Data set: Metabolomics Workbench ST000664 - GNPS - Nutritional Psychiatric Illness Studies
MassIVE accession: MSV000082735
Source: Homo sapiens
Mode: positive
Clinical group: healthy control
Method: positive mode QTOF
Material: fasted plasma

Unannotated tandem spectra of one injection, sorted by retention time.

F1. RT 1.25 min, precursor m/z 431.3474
59.0628 ... 76
195.0340 ... 14
237.0818 ... 20
431.3462 ... 100

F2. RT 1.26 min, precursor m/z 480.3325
57.0736 ... 6
85.1008 ... 3
89.0616 ... 5
121.0688 ... 6
163.0780 ... 10
195.1196 ... 8
207.0275 ... 18
221.1385 ... 13
223.0662 ... 17
225.0410 ... 21
231.0811 ... 20
291.2323 ... 14
297.0832 ... 26
371.1046 ... 7
399.3233 ... 8
409.3123 ... 8
427.3147 ... 45
445.3322 ... 20
463.2203 ... 16
463.3428 ... 50
471.8202 ... 29
480.3284 ... 100

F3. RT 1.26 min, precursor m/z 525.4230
59.0593 ... 2
59.0725 ... 11
184.0730 ... 3
195.0329 ... 3
337.0200 ... 33
340.2926 ... 4
454.3450 ... 19
525.4301 ... 100

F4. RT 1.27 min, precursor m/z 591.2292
116.9681 ... 8
195.0354 ... 100
397.2897 ... 8
531.3325 ... 5
532.2482 ... 16
533.3433 ... 6
582.3718 ... 8

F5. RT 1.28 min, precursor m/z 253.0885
59.0639 ... 34
116.9691 ... 59
134.9806 ... 7
195.0376 ... 100

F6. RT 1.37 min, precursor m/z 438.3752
59.0624 ... 3
89.0622 ... 18
133.0878 ... 20
149.0278 ... 6
195.1199 ... 5
227.2038 ... 18
239.1487 ... 63
305.2663 ... 6
361.3084 ... 10
375.3169 ... 5
375.3320 ... 19
385.3136 ... 54
403.2434 ... 7
403.2874 ... 10
403.3213 ... 41
421.2639 ... 3
421.3456 ... 56
421.3677 ... 3
438.3704 ... 100

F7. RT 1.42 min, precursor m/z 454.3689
89.0618 ... 7
133.0861 ... 14
149.0238 ... 5
177.1102 ... 9
283.1731 ... 62
307.1516 ... 3
359.2856 ... 3
390.3459 ... 4
419.3488 ... 4
437.3448 ... 51
454.3736 ... 100

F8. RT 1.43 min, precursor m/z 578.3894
184.0735 ... 13
502.3274 ... 6
520.3401 ... 100
578.3898 ... 10

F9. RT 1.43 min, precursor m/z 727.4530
533.3725 ... 90
665.2516 ... 100
667.2607 ... 60

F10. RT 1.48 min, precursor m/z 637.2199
59.0629 ... 10
134.0925 ... 2
184.0715 ... 1
293.2302 ... 1
443.3110 ... 4
517.3455 ... 2
533.1891 ... 2
559.3561 ... 3
577.3597 ... 2
577.3790 ... 3
599.3563 ... 1
619.4350 ... 1
619.4640 ... 1
620.4268 ... 6
637.2156 ... 100

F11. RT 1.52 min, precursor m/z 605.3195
59.0624 ... 7
104.1035 ... 1
195.0379 ... 2
217.0184 ... 16
317.1794 ... 22
318.1863 ... 1
335.1939 ... 1
377.1379 ... 1
377.1939 ... 2
411.0454 ... 15
411.2502 ... 9
425.1579 ... 4
529.3462 ... 2
545.3040 ... 3
545.3844 ... 7
546.3519 ... 2
547.3572 ... 4
569.3909 ... 1
570.3730 ... 2
587.4236 ... 1
605.3174 ... 100

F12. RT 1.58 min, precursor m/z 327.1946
103.0412 ... 7
119.0860 ... 100
215.0226 ... 4
235.1477 ... 5
253.1590 ... 5
267.1635 ... 19
285.1737 ... 4

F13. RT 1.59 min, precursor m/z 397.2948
71.0875 ... 3
107.0891 ... 3
119.0887 ... 4
121.0669 ... 5
129.0552 ... 2
133.0641 ... 3
133.0870 ... 2
135.0827 ... 7
149.0252 ... 6
150.0279 ... 3
159.0750 ... 2
165.0896 ... 3
209.1228 ... 3
263.1120 ... 2
263.1252 ... 5
271.1450 ... 11
271.1594 ... 23
291.2281 ... 4
296.1848 ... 2
304.6920 ... 5
380.2093 ... 2
397.2918 ... 100

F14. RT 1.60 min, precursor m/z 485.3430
59.0622 ... 9
89.0581 ... 2
121.0671 ... 8
133.0828 ... 6
163.1125 ... 3
165.0900 ... 4
195.0357 ... 4
247.2079 ... 7
261.1128 ... 5
263.1257 ... 26
291.2361 ... 6
315.2006 ... 8
359.2008 ... 31
414.3433 ... 2
425.1254 ... 7
425.1555 ... 28
432.3651 ... 25
441.3132 ... 2
443.1504 ... 7
450.3700 ... 21
468.3635 ... 15
485.3387 ... 100

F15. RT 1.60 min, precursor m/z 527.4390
59.0625 ... 38
89.0622 ... 4
104.1078 ... 2
133.0841 ... 4
134.0862 ... 5
184.0762 ... 2
327.1969 ... 8
328.2025 ... 9
328.2099 ... 2
478.2656 ... 4
491.3088 ... 5
527.4387 ... 100

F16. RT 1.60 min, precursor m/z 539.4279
161.1316 ... 7
223.1681 ... 6
333.2726 ... 5
345.2756 ... 5
375.3568 ... 5
379.2798 ... 7
389.3214 ... 5
391.3592 ... 20
407.3149 ... 6
457.3969 ... 9
458.3882 ... 5
467.3874 ... 11
485.3861 ... 10
486.4025 ... 10
503.4030 ... 62
504.4205 ... 22
521.4163 ... 100
522.4175 ... 27
539.4306 ... 61

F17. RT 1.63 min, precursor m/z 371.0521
59.0619 ... 21
88.9386 ... 5
89.0690 ... 5
116.9697 ... 30
121.0702 ... 4
122.0682 ... 7
134.9746 ... 6
195.0344 ... 77
227.1350 ... 18
228.1291 ... 28
268.2599 ... 10
293.0022 ... 9
310.9937 ... 14
329.0066 ... 24
353.2680 ... 23
371.0562 ... 100

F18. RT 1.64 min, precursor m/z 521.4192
86.0981 ... 4
104.1085 ... 17
105.1098 ... 5
116.9692 ... 7
124.9989 ... 6
184.0730 ... 70
185.0757 ... 16
195.0359 ... 55
223.1675 ... 4
263.2405 ... 5
327.2449 ... 3
338.2770 ... 3
377.3341 ... 4
391.3570 ... 7
457.4094 ... 4
461.2563 ... 7
462.2545 ... 15
467.3929 ... 8
485.3969 ... 10
503.3275 ... 23
503.4116 ... 32
521.4182 ... 100

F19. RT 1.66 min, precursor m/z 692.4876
133.0855 ... 3
184.0751 ... 6
305.2451 ... 4
480.3386 ... 3
496.3450 ... 6
497.3430 ... 16
498.3452 ... 49
518.3160 ... 8
528.3212 ... 2
529.1641 ... 2
632.2669 ... 8
632.4343 ... 2
675.4662 ... 20
692.4917 ... 100

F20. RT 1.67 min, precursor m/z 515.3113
86.1021 ... 1
104.1084 ... 8
162.9482 ... 3
184.0743 ... 3
236.9753 ... 1
240.1024 ... 1
295.1925 ... 1
304.9617 ... 2
313.2710 ... 5
330.1931 ... 2
346.0064 ... 1
419.1913 ... 2
419.2569 ... 2
431.1795 ... 5
475.2150 ... 2
476.7730 ... 2
478.2498 ... 2
478.2651 ... 2
478.3263 ... 16
485.7798 ... 6
496.3329 ... 2
515.3133 ... 100

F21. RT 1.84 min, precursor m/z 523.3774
86.0984 ... 4
104.1079 ... 22
105.1105 ... 6
125.0000 ... 6
184.0735 ... 100
185.0769 ... 27
340.2940 ... 5
505.3455 ... 47

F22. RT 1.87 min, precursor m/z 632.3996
100.1142 ... 3
119.0824 ... 4
184.0787 ... 6
195.0325 ... 2
237.1630 ... 5
253.0837 ... 4
309.1417 ... 2
415.0392 ... 4
438.1990 ... 3
475.0034 ... 5
522.3482 ... 3
533.2726 ... 4
533.3190 ... 2
561.4244 ... 3
572.2786 ... 3
574.3577 ... 3
574.3898 ... 3
597.4465 ... 3
615.4234 ... 5
615.4459 ... 3
615.5107 ... 14
632.3971 ... 100

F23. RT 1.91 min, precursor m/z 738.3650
485.2594 ... 23
544.3351 ... 100
544.3984 ... 11
738.3699 ... 10

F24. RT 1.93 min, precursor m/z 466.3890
119.0866 ... 6
163.1520 ... 5
187.1477 ... 5
220.1210 ... 4
221.1241 ... 11
235.1461 ... 13
236.1533 ... 15
265.2234 ... 6
272.2538 ... 8
279.2278 ... 10
305.2472 ... 6
319.2675 ... 13
332.1478 ... 12
333.2781 ... 6
365.2635 ... 6
385.3434 ... 6
389.3397 ... 44
403.3539 ... 100
413.3408 ... 78
431.3496 ... 100
449.3576 ... 66
466.3878 ... 47

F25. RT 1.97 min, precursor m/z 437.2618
59.0628 ... 24
319.1923 ... 100
337.2048 ... 14
377.1534 ... 13
377.2481 ... 16
378.2269 ... 8
419.3497 ... 4
437.2662 ... 32

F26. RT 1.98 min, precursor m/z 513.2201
104.1083 ... 1
105.1122 ... 1
146.8722 ... 2
148.8888 ... 2
184.0728 ... 4
185.0736 ... 3
186.0811 ... 3
187.0781 ... 1
195.0340 ... 9
232.9830 ... 19
233.0293 ... 1
250.9941 ... 4
263.1522 ... 1
319.1939 ... 18
432.4110 ... 1
453.2831 ... 1
460.3888 ... 3
461.9489 ... 4
478.3949 ... 2
495.3569 ... 4
496.4100 ... 3
513.2213 ... 100

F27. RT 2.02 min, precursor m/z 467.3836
59.0634 ... 46
95.0866 ... 2
109.1002 ... 2
161.1287 ... 3
162.1371 ... 2
195.0388 ... 2
252.2115 ... 2
280.2326 ... 3
346.0147 ... 3
388.3325 ... 7
390.3417 ... 4
403.3607 ... 3
404.3604 ... 47
414.3408 ... 26
432.3578 ... 31
450.3627 ... 18
467.3839 ... 100

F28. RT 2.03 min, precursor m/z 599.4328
59.0628 ... 23
195.0336 ... 7
319.1934 ... 100
337.2069 ... 12
581.4693 ... 7

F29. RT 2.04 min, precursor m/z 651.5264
59.0629 ... 15
184.0811 ... 1
195.0372 ... 2
217.0140 ... 1
457.3206 ... 4
634.4070 ... 3
651.5249 ... 100

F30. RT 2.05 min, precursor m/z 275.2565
89.0599 ... 16
98.9764 ... 13
107.0733 ... 46
118.9182 ... 4
125.0041 ... 4
149.0389 ... 23
162.9476 ... 14
256.9633 ... 100

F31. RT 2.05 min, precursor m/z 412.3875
59.0626 ... 71
100.1119 ... 5
217.0175 ... 25
218.0198 ... 17
232.9823 ... 5
352.0422 ... 5
412.3911 ... 100

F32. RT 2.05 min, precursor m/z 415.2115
59.0600 ... 1
104.1085 ... 2
119.0876 ... 12
162.9476 ... 4
184.0726 ... 7
221.0829 ... 3
256.1751 ... 6
256.9596 ... 6
275.1631 ... 15
303.0906 ... 5
309.1986 ... 3
309.2135 ... 3
319.1949 ... 7
354.8932 ... 2
415.2082 ... 100

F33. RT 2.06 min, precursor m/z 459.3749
59.0637 ... 38
119.0845 ... 2
371.1813 ... 2
401.1989 ... 6
402.0728 ... 2
441.3346 ... 4
459.3772 ... 100

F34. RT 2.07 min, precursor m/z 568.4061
184.0735 ... 15
492.3423 ... 6
510.3542 ... 100
568.4067 ... 11

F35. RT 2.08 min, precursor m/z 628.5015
59.0630 ... 3
89.0637 ... 4
133.0846 ... 4
171.0976 ... 7
179.1470 ... 3
237.0745 ... 3
277.2255 ... 11
295.2289 ... 63
415.2363 ... 3
415.2576 ... 9
505.3131 ... 3
508.3045 ... 4
509.2754 ... 4
547.4646 ... 11
557.4567 ... 20
575.4719 ... 8
593.4773 ... 14
593.5100 ... 4
611.4828 ... 45
628.5010 ... 100

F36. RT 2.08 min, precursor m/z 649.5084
59.0618 ... 20
59.0719 ... 5
184.0743 ... 39
195.0313 ... 5
369.2093 ... 78
532.3481 ... 7
586.4072 ... 8
591.4584 ... 12
649.4997 ... 100

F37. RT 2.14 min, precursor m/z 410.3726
59.0635 ... 53
149.0245 ... 10
393.2242 ... 3
410.3739 ... 100

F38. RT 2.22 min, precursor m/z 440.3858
89.0612 ... 12
90.0640 ... 4
133.0871 ... 15
134.0865 ... 4
135.0923 ... 4
153.1044 ... 2
177.1101 ... 3
178.1172 ... 5
197.1283 ... 3
239.1507 ... 30
240.1546 ... 42
241.1547 ... 49
363.1473 ... 5
377.3304 ... 3
387.3199 ... 6
405.3265 ... 7
423.3600 ... 58
440.3868 ... 100

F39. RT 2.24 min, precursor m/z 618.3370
88.0772 ... 9
119.0876 ... 8
133.0648 ... 1
195.0345 ... 1
263.1286 ... 5
397.1982 ... 7
411.1742 ... 3
531.2733 ... 32
618.3379 ... 100

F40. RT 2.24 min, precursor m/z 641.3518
111.0923 ... 100
195.0317 ... 6
195.0399 ... 12
371.0594 ... 13
415.2065 ... 8
447.3499 ... 25
537.2230 ... 6
565.0732 ... 9
581.3546 ... 29
641.3458 ... 89

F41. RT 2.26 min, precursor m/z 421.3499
89.0592 ... 42
133.0885 ... 35
149.0251 ... 28
195.0302 ... 26
195.1219 ... 7
239.1366 ... 14
239.1555 ... 100
257.0078 ... 34
279.2278 ... 23
319.2050 ... 33
326.0404 ... 25
338.9783 ... 17
361.2157 ... 35
361.2244 ... 27
379.2267 ... 45
380.1631 ... 27
403.3203 ... 56
404.3116 ... 19

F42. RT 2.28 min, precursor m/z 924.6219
195.1223 ... 33
377.3251 ... 67
394.3530 ... 100
411.0434 ... 7
412.0481 ... 5
531.2731 ... 6
668.2736 ... 9

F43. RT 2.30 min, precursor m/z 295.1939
56.9687 ... 2
71.9611 ... 1
110.9781 ... 1
116.9685 ... 6
195.0396 ... 12
196.0401 ... 2
197.0825 ... 1
225.1134 ... 1
225.1229 ... 1
237.0872 ... 12
295.1941 ... 100

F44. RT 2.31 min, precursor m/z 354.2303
103.0770 ... 6
175.1300 ... 6
294.0058 ... 4
295.1923 ... 100
313.2079 ... 28
337.2109 ... 4
337.2886 ... 4
354.2287 ... 25

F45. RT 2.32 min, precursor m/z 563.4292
162.9504 ... 1
184.0724 ... 1
275.1961 ... 1
283.1889 ... 11
311.2280 ... 1
339.2487 ... 5
341.2947 ... 1
492.3919 ... 1
504.2684 ... 2
545.4018 ... 3
545.4573 ... 1
563.4265 ... 100

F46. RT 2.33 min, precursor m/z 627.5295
59.0629 ... 15
97.0761 ... 4
195.0342 ... 1
294.2108 ... 1
310.9618 ... 1
327.2251 ... 2
355.2799 ... 2
355.2982 ... 2
371.2430 ... 4
433.3179 ... 5
554.1756 ... 1
567.2541 ... 2
567.3809 ... 1
569.4073 ... 2
574.4821 ... 1
592.4817 ... 1
592.5074 ... 1
610.2794 ... 2
610.5217 ... 1
617.4582 ... 2
617.4883 ... 3
627.5240 ... 100

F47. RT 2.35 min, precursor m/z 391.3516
59.0628 ... 93
149.0219 ... 36
167.0331 ... 6
195.0354 ... 7
279.1546 ... 4
331.0399 ... 11
356.2467 ... 4
373.2910 ... 4
391.3519 ... 100

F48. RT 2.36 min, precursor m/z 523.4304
59.0635 ... 19
104.1105 ... 30
184.0710 ... 41
185.0707 ... 8
195.0384 ... 20
329.1559 ... 7
347.2880 ... 11
403.2057 ... 8
445.3881 ... 12
463.1619 ... 4
465.2286 ... 20
469.4247 ... 12
487.4052 ... 25
505.3369 ... 13
505.4176 ... 100
523.4368 ... 62

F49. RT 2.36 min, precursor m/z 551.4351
59.0620 ... 7
119.0857 ... 17
120.0894 ... 7
133.0655 ... 5
237.1613 ... 5
238.1664 ... 10
279.1203 ... 4
295.1945 ... 97
309.1293 ... 5
310.1429 ... 5
313.2040 ... 24
357.2878 ... 5
414.1959 ... 6
431.1445 ... 4
491.2289 ... 4
533.4349 ... 7
534.2922 ... 54
551.4366 ... 100

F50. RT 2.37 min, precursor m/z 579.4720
59.0631 ... 30
97.1026 ... 7
119.0871 ... 6
179.1506 ... 7
184.0717 ... 5
281.1511 ... 18
281.2387 ... 13
301.2130 ... 95
355.2186 ... 7
403.3531 ... 20
419.3505 ... 11
421.3644 ... 14
429.3705 ... 8
519.2106 ... 14
519.2755 ... 12
519.3366 ... 27
534.2906 ... 9
543.4604 ... 19
561.3675 ... 16
561.4009 ... 13
561.4411 ... 6
561.4874 ... 100

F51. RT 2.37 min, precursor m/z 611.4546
277.2135 ... 5
279.2299 ... 6
280.2353 ... 6
295.1938 ... 100
313.2037 ... 24
355.2180 ... 10
403.3600 ... 5
404.3592 ... 9
540.4590 ... 8
551.4333 ... 63
558.4569 ... 19
569.4485 ... 8
576.4688 ... 37
594.4794 ... 35

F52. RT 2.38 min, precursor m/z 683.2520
324.9083 ... 9
342.9253 ... 9
427.0103 ... 100
445.0181 ... 16
445.0327 ... 4
489.3358 ... 6
623.3647 ... 4
623.4563 ... 4
647.2935 ... 9
683.2531 ... 97

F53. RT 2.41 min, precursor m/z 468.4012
89.0616 ... 8
127.1165 ... 7
133.0842 ... 12
147.1135 ... 5
177.1119 ... 7
219.2073 ... 5
257.2465 ... 4
263.2361 ... 6
283.1760 ... 41
367.2268 ... 6
387.3548 ... 4
389.3448 ... 6
391.3557 ... 22
397.3449 ... 7
405.3705 ... 72
415.3586 ... 99
433.3641 ... 100
450.3541 ... 6
451.3701 ... 61

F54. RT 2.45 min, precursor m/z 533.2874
59.0630 ... 11
71.0915 ... 3
104.1085 ... 7
119.0846 ... 51
133.0700 ... 8
184.0719 ... 24
195.0340 ... 10
235.1401 ... 5
235.1541 ... 3
237.1627 ... 27
279.1243 ... 10
319.1898 ... 7
341.3105 ... 8
472.9643 ... 4
472.9874 ... 7
474.2727 ... 4
533.2855 ... 100

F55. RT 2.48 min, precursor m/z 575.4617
232.9814 ... 16
250.9937 ... 6
515.2362 ... 100
539.4489 ... 5
557.4445 ... 18
575.4634 ... 43

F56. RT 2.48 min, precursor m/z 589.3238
59.0635 ... 13
201.0419 ... 1
282.2550 ... 2
300.2592 ... 1
395.0699 ... 1
395.2336 ... 1
395.3038 ... 1
485.2633 ... 1
531.2656 ... 1
531.2940 ... 1
546.3518 ... 2
554.4401 ... 1
571.4437 ... 1
572.4976 ... 2
587.5175 ... 1
589.3232 ... 100

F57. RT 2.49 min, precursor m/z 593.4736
195.0430 ... 3
265.2183 ... 2
279.2250 ... 7
281.2537 ... 4
295.2292 ... 3
305.2627 ... 4
311.2498 ... 2
320.2598 ... 2
389.3370 ... 5
390.3499 ... 3
399.3102 ... 5
403.3521 ... 8
404.3608 ... 7
422.7878 ... 2
462.3677 ... 2
522.4270 ... 5
540.4515 ... 4
557.4543 ... 11
558.4597 ... 25
575.4610 ... 26
576.4655 ... 22
593.4713 ... 100

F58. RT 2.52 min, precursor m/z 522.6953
104.1087 ... 22
184.0735 ... 100
298.2449 ... 9
339.2888 ... 10
391.3487 ... 14
392.2832 ... 10
403.2110 ... 7
459.2168 ... 31
477.2110 ... 11
486.4039 ... 15
501.3676 ... 15
504.4008 ... 56
506.3619 ... 27

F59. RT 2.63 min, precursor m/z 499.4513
59.0628 ... 23
89.0618 ... 5
195.0345 ... 25
217.0183 ... 100
284.1794 ... 7
285.1831 ... 12
305.2184 ... 5
321.2068 ... 14
345.9323 ... 10
373.9547 ... 11
379.1705 ... 23
379.2563 ... 4
380.2588 ... 5
391.9694 ... 17
403.2154 ... 4
404.0334 ... 7
439.2827 ... 10
439.3206 ... 4
482.4218 ... 8

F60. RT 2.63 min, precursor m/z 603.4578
321.2095 ... 100
339.2229 ... 16
603.4662 ... 82

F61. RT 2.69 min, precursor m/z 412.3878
59.0634 ... 53
217.0169 ... 15
218.0240 ... 11
232.9886 ... 5
293.0032 ... 7
311.0107 ... 4
353.2694 ... 16
377.3449 ... 3
412.3897 ... 100

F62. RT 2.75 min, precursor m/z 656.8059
527.1855 ... 9
581.2429 ... 7
582.2466 ... 10
583.2439 ... 39
584.2504 ... 5
637.3009 ... 25
639.3087 ... 100
640.3088 ... 14
656.8065 ... 5

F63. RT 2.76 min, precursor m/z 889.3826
59.0634 ... 9
195.0365 ... 31
253.0894 ... 100
695.3535 ... 27
889.3712 ... 19
